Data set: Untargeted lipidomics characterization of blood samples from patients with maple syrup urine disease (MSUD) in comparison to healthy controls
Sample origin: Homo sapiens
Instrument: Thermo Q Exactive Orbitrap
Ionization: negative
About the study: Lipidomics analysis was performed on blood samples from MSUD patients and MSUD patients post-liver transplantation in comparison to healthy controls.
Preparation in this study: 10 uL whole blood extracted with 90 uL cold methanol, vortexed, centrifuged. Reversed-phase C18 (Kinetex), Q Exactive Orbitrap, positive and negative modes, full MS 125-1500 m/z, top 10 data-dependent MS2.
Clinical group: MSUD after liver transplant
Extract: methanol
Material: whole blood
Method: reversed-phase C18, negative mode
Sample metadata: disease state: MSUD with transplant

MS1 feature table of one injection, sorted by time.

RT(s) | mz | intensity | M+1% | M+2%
165 | 817.543 | 3.5e4 | - | -
165 | 518.361 | 3.0e4 | - | -
165 | 744.482 | 1.7e4 | - | -
165 | 225.149 | 1.5e4 | - | -
165 | 141.091 | 1.4e4 | - | -
166 | 1149.690 | 1.4e5 | 59 | -
166 | 822.529 | 7.1e4 | - | -
166 | 742.444 | 6.7e4 | 46 | -
166 | 383.353 | 4.9e4 | - | -
166 | 1196.076 | 4.5e4 | - | -
166 | 564.344 | 4.3e4 | - | -
166 | 805.440 | 4.3e4 | - | -
166 | 1102.018 | 3.5e4 | - | -
166 | 161.099 | 2.4e4 | - | -
166 | 185.111 | 1.9e4 | - | -
166 | 335.296 | 1.2e5 | 23 | -
166 | 792.494 | 7.8e4 | 43 | -
166 | 963.500 | 7.5e4 | 51 | -
166 | 615.403 | 7.4e4 | 41 | -
166 | 852.483 | 7.3e4 | 56 | -
166 | 411.384 | 7.3e4 | 24 | -
166 | 939.499 | 6.6e4 | - | -
166 | 1123.048 | 6.3e4 | 112 | -
166 | 691.503 | 5.8e4 | - | -
166 | 187.097 | 4.3e4 | - | -
166 | 648.461 | 4.2e4 | - | -
166 | 750.483 | 4.0e4 | - | -
166 | 800.508 | 3.8e4 | - | -
166 | 938.986 | 2.9e4 | - | -
166 | 346.177 | 2.9e4 | - | -
166 | 1153.059 | 2.2e4 | 191 | -
166 | 567.006 | 1.9e4 | - | -
166 | 417.212 | 1.8e4 | - | -
166 | 844.570 | 1.7e4 | - | -
166 | 179.074 | 1.4e4 | - | -
166 | 214.189 | 1.4e4 | - | -
167 | 917.479 | 1.2e5 | 102 | -
167 | 508.281 | 9.5e4 | 37 | -
167 | 477.358 | 5.0e4 | - | -
167 | 789.445 | 3.0e4 | - | -
167 | 828.482 | 1.6e5 | 57 | -
167 | 828.536 | 1.0e5 | 45 | -
167 | 784.477 | 4.7e4 | - | -
167 | 714.473 | 3.0e4 | - | -
167 | 555.442 | 2.7e4 | - | -
167 | 389.293 | 2.3e4 | - | -
167 | 315.254 | 1.4e4 | - | -
168 | 901.665 | 1.3e5 | 62 | 21
168 | 1137.689 | 6.1e4 | 61 | -
168 | 749.546 | 5.2e4 | - | -
168 | 740.488 | 3.8e4 | - | -
168 | 734.913 | 6.6e4 | 74 | -
168 | 776.492 | 5.0e4 | 52 | -
168 | 475.246 | 3.1e4 | - | -
168 | 818.554 | 2.8e4 | - | -
169 | 804.484 | 8.6e4 | 65 | -
169 | 854.553 | 8.3e4 | 49 | -
169 | 1117.046 | 6.9e4 | - | -
169 | 970.492 | 6.4e4 | 113 | -
169 | 553.374 | 4.2e4 | - | -
169 | 638.440 | 4.1e4 | - | -
169 | 323.295 | 3.5e4 | - | -
169 | 187.009 | 2.0e4 | - | -
169 | 635.073 | 1.6e5 | 20 | -
169 | 171.065 | 6.6e4 | - | -
169 | 633.437 | 5.4e4 | 58 | -
169 | 880.571 | 5.3e4 | 55 | -
169 | 159.065 | 4.2e4 | - | -
169 | 465.431 | 4.1e4 | - | -
169 | 804.542 | 2.7e4 | - | -
169 | 1119.043 | 2.5e4 | - | -
169 | 497.167 | 1.8e4 | - | -
170 | 1155.070 | 1.2e5 | 35 | -
170 | 824.545 | 7.0e4 | - | -
170 | 878.497 | 5.1e4 | 55 | -
170 | 747.530 | 3.0e4 | - | -
170 | 129.018 | 2.8e4 | - | -
170 | 189.076 | 1.9e4 | - | -
171 | 856.570 | 1.5e5 | 47 | -
171 | 557.457 | 1.5e5 | 36 | -
171 | 876.479 | 1.0e5 | - | -
171 | 787.926 | 7.4e4 | 73 | -
171 | 774.529 | 6.9e4 | 40 | -
171 | 1158.043 | 5.1e4 | - | -
171 | 915.501 | 4.7e4 | - | -
171 | 826.560 | 4.5e4 | - | -
171 | 157.049 | 3.0e4 | - | -
171 | 255.246 | 2.9e4 | - | -
171 | 389.336 | 2.6e4 | - | -
171 | 225.025 | 2.2e4 | - | -
171 | 351.203 | 2.1e4 | - | -
171 | 766.504 | 2.1e4 | - | -
171 | 494.254 | 1.4e5 | 52 | -
171 | 391.306 | 1.2e5 | 27 | -
171 | 631.481 | 9.5e4 | - | -
171 | 149.008 | 7.8e4 | - | -
171 | 555.463 | 5.6e4 | - | -
171 | 905.519 | 5.0e4 | - | -
171 | 899.650 | 4.3e4 | - | -
171 | 481.302 | 3.4e4 | - | -
